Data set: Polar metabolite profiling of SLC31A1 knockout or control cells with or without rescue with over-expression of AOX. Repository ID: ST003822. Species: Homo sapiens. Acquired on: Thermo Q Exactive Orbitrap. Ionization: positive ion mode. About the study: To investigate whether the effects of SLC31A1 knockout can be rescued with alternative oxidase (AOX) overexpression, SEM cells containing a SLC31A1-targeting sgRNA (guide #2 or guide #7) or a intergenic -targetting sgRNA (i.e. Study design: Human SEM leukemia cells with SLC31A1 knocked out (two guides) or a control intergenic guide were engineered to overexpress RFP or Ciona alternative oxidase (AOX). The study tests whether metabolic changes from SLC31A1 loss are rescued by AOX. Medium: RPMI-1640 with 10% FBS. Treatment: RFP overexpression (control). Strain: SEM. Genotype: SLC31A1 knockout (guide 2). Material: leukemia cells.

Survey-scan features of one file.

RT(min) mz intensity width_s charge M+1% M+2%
18.43 306.857 2.9e6 24 1 3 14
18.43 162.899 2.8e6 9 - - -
18.43 350.847 6.2e5 24 - - -
18.46 160.901 1.9e7 23 - - -
18.46 200.894 2.2e6 23 1 1 15
18.46 282.839 1.8e6 20 - - -
18.46 322.831 1.2e6 20 - - -
18.46 388.802 7.1e5 21 - - -
18.46 428.794 5.0e5 23 - - -
18.46 129.139 4.5e5 104 - - -
18.51 78.956 3.4e6 11 - - -
18.51 162.899 2.6e6 14 - - -
18.51 94.930 2.0e6 18 - - -
18.51 178.873 7.4e5 17 - - -
18.51 216.868 5.1e5 17 - - -
18.53 176.875 3.4e6 18 - - -
18.66 168.946 1.6e6 36 - - -
18.89 340.881 6.6e5 33 1 4 -
19.15 146.165 1.2e6 84 - - -
19.31 128.954 2.7e6 14 - - -
19.33 160.901 8.1e5 8 - - -
19.44 160.901 8.5e5 8 1 1 -
19.62 128.954 2.1e6 11 - - -
19.67 212.095 4.9e5 108 - - -
19.88 128.954 1.4e6 16 - - -
